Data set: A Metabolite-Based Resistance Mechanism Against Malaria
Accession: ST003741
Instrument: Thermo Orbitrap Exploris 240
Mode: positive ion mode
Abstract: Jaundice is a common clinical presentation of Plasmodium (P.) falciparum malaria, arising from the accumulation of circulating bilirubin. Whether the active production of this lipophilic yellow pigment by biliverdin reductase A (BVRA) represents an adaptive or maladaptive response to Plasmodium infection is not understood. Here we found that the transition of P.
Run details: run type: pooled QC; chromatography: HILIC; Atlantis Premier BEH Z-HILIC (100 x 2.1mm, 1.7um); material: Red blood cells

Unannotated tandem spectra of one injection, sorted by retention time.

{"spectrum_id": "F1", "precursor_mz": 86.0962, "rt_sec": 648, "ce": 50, "peakList": [[86.0961,999]]}

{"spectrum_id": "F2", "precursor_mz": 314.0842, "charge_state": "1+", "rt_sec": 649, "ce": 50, "peakList": [[254.3180,972],[164.0415,977],[118.9064,999],[77.8834,880]]}

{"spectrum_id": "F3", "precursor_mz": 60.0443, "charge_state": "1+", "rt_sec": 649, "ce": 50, "peakList": [[60.0443,999],[43.0178,349],[42.0338,23]]}

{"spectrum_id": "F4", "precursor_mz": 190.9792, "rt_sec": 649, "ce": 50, "peakList": [[173.4200,979],[138.8323,944],[105.9631,930],[62.8349,999]]}

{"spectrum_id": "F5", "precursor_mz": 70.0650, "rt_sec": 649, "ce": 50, "peakList": [[70.0651,999],[48.3097,195]]}

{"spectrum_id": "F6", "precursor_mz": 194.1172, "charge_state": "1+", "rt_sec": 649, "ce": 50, "peakList": [[194.1173,651],[135.0439,999],[107.0491,138],[58.0652,363]]}

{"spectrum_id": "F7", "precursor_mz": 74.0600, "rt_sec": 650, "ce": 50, "peakList": [[74.0601,67],[46.0651,999]]}

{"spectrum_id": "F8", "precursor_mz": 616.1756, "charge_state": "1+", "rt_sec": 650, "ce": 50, "peakList": [[616.1705,999],[557.1656,471],[498.1514,719],[497.1402,342],[214.9159,202],[164.2030,183],[113.8452,214]]}

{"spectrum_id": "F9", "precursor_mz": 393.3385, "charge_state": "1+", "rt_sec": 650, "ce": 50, "peakList": [[322.2525,999],[276.3402,261],[268.6274,262],[251.1670,382],[110.2097,278],[93.4254,312]]}

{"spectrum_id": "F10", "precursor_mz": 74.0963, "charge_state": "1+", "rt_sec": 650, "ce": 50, "peakList": [[74.0964,999],[46.0651,109]]}

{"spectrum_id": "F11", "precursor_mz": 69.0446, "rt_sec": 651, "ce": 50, "peakList": [[69.0447,999],[59.4223,111],[58.9725,122],[57.8904,133],[47.6827,122]]}

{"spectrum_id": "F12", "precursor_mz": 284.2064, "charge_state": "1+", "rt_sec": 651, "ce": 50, "peakList": [[234.5356,898],[218.1467,999],[147.0544,958],[54.5378,913],[53.2613,946]]}

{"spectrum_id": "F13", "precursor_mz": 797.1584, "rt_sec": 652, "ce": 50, "peakList": [[698.3289,285],[515.3378,297],[129.5841,299],[110.0716,999]]}

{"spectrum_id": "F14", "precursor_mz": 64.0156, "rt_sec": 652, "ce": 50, "peakList": [[61.9805,775],[58.0118,687],[57.7594,799],[57.1593,999],[56.9321,688],[56.3236,731],[56.0520,693],[53.5085,730],[52.1995,770],[51.9124,759],[51.7711,744],[50.8955,699],[50.5990,839],[48.8376,790],[47.6153,720],[47.0056,700],[46.7223,836],[45.1800,967],[42.6882,753],[41.7412,818],[41.0722,773],[40.0965,738]]}

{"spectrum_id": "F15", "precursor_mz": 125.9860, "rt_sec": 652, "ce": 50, "peakList": [[108.0445,999],[80.0495,328],[72.9643,398]]}

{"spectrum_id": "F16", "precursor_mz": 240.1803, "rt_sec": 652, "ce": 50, "peakList": [[189.3175,999],[89.7186,825],[75.3363,784],[70.7267,811],[70.1860,732]]}

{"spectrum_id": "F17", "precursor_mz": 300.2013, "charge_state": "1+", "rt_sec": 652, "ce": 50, "peakList": [[101.1002,913],[100.8178,872],[98.3616,999],[98.0361,864]]}

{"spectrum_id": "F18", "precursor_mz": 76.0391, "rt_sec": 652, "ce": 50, "peakList": [[76.0394,999],[49.0011,601],[45.4125,561],[42.5605,631]]}

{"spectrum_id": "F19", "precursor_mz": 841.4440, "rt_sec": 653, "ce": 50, "peakList": [[129.1024,406],[120.0809,155],[110.0712,999],[108.6230,129]]}

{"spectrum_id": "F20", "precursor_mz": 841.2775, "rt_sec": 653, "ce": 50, "peakList": [[135.5806,192],[129.1028,305],[120.0811,255],[111.4733,236],[110.0712,999],[106.5110,173]]}

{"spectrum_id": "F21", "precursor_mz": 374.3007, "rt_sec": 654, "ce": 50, "peakList": [[80.4336,975],[72.4357,864],[71.7407,999],[61.3737,860]]}

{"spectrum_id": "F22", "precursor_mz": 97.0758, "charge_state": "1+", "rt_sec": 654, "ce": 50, "peakList": [[97.0759,999],[51.2917,83]]}

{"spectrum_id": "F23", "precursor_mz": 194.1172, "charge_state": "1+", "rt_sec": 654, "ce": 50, "peakList": [[194.1170,573],[141.8553,70],[135.0440,999],[107.0495,179],[58.0650,331]]}

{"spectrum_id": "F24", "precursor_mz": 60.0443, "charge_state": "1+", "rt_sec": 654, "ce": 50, "peakList": [[60.0443,999],[46.1254,12],[43.0178,400],[42.0338,29]]}

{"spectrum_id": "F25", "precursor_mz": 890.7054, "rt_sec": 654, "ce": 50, "peakList": [[825.7089,999]]}

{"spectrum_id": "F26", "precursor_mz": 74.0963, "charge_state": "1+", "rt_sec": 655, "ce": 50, "peakList": [[74.0964,999],[46.0651,109]]}

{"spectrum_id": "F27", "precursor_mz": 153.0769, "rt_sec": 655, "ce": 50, "peakList": [[135.0667,142],[106.0683,188],[88.0576,999],[59.0596,129]]}

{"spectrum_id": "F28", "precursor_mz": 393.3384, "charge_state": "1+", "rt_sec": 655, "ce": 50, "peakList": [[322.2544,999],[107.5931,376],[90.5300,462],[85.9935,431],[63.8206,353],[53.0742,380]]}

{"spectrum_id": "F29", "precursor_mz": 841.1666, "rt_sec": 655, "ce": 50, "peakList": [[256.4367,270],[129.1020,499],[120.0813,298],[110.0714,999]]}

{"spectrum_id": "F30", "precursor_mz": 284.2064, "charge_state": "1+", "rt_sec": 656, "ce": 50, "peakList": [[104.6017,969],[63.4767,858],[61.4654,999]]}

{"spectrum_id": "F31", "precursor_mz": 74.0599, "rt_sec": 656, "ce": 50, "peakList": [[74.0601,48],[46.0651,999]]}

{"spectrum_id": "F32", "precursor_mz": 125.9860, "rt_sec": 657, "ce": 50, "peakList": [[108.0446,999],[73.8814,232],[64.0488,233]]}

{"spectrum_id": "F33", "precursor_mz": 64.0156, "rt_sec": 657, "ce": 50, "peakList": [[61.7149,944],[45.7272,999]]}

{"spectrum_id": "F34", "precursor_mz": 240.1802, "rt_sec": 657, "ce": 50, "peakList": [[229.0309,913],[177.7208,916],[54.1758,999]]}

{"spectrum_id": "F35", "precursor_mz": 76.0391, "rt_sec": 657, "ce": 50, "peakList": [[76.0390,976],[73.3071,999]]}

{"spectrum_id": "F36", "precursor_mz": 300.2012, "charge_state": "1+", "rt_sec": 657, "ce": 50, "peakList": [[196.7483,990],[156.2322,920],[117.3260,895],[103.9090,932],[89.0599,940],[88.9212,999],[54.8144,845]]}

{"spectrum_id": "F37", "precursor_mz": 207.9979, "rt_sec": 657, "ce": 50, "peakList": [[176.3250,878],[75.6040,999]]}

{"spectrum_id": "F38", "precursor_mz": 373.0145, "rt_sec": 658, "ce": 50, "peakList": [[242.5672,391],[212.3931,365],[208.2602,402],[181.9722,999],[160.5499,411],[104.5082,398],[66.8369,379],[54.3046,349],[51.4695,424]]}

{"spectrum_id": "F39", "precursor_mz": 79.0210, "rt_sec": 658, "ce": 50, "peakList": [[79.0211,999]]}

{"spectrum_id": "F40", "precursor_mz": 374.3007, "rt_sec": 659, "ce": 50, "peakList": [[278.5298,999],[272.8279,863],[134.1014,899],[98.0242,891]]}

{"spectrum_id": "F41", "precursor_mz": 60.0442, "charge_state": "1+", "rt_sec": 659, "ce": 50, "peakList": [[60.0443,999],[49.0294,10],[43.0178,329],[42.0337,26]]}

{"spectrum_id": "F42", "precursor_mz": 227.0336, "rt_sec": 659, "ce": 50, "peakList": [[215.2543,923],[188.9129,775],[109.1370,857],[106.5467,835],[94.8396,999],[51.5363,798]]}

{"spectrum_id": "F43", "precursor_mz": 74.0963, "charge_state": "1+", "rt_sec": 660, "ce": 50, "peakList": [[74.0964,999],[46.0651,105]]}

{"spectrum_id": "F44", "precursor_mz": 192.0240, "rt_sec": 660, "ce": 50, "peakList": [[177.0657,926],[136.0094,974],[124.1541,900],[69.9819,898],[55.0271,987],[46.9531,999]]}

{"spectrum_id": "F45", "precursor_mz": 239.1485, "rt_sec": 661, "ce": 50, "peakList": [[176.9475,258],[131.1185,726],[104.9236,294],[89.0598,999],[88.0759,675],[70.0652,321]]}

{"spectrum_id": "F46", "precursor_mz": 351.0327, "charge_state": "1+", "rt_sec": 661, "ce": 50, "peakList": [[159.9903,726],[136.1241,284],[116.9849,323],[114.9999,326],[85.0285,999]]}

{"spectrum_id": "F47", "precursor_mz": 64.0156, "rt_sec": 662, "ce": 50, "peakList": [[61.8154,945],[48.2099,999],[46.1735,803]]}

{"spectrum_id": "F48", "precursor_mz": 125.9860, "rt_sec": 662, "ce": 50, "peakList": [[108.0445,999],[84.9598,383],[81.0335,364]]}

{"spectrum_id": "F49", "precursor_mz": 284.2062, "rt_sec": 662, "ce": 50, "peakList": [[177.0755,926],[166.7663,811],[119.9416,999],[107.4887,805],[92.7830,965],[77.0679,906],[63.5462,959]]}

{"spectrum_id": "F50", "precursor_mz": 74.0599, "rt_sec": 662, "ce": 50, "peakList": [[74.0601,56],[46.0650,999]]}

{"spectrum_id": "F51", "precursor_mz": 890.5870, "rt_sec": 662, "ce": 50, "peakList": [[214.7911,124],[129.1021,263],[120.0808,263],[110.0713,999]]}

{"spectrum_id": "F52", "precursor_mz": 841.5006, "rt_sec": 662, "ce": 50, "peakList": [[567.9473,188],[202.8213,204],[153.8905,189],[110.0711,999]]}

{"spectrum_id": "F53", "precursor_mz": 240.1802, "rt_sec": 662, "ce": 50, "peakList": [[234.3459,868],[197.9828,999],[137.9887,947],[133.2726,904],[51.9155,919]]}

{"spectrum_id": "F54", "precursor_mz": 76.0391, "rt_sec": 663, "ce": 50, "peakList": [[58.0652,999],[48.2514,784]]}

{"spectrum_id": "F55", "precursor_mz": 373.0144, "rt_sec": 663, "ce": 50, "peakList": [[214.1149,442],[181.9722,999],[85.0399,432],[54.9810,401]]}

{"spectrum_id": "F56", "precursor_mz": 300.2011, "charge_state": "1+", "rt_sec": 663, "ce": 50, "peakList": [[189.6531,999],[89.0596,919],[83.7611,806],[52.0095,930]]}

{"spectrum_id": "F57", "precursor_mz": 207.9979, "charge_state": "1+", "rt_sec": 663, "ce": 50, "peakList": [[177.7918,999],[126.9247,887],[104.4758,826],[97.1654,845],[61.3253,809]]}

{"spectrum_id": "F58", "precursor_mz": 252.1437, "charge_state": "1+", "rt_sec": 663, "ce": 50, "peakList": [[237.0305,343],[107.9278,437],[104.1072,999],[89.0784,380]]}

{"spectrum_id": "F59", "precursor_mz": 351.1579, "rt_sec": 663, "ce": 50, "peakList": [[170.9472,541],[150.1220,572],[123.9936,517],[116.9852,614],[85.0285,999]]}

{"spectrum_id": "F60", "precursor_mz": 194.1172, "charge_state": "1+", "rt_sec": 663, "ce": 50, "peakList": [[194.1178,484],[135.0441,999],[107.0493,287],[58.0652,233],[48.0653,59]]}

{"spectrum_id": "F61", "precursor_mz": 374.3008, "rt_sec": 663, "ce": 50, "peakList": [[305.8751,993],[97.0520,806],[71.9705,994],[59.9225,999]]}

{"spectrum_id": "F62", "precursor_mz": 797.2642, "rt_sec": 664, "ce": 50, "peakList": [[485.3339,368],[393.4830,322],[110.0714,999],[86.0964,532],[84.0811,533]]}

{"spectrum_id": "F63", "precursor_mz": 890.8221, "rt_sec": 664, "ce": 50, "peakList": [[486.9556,999]]}
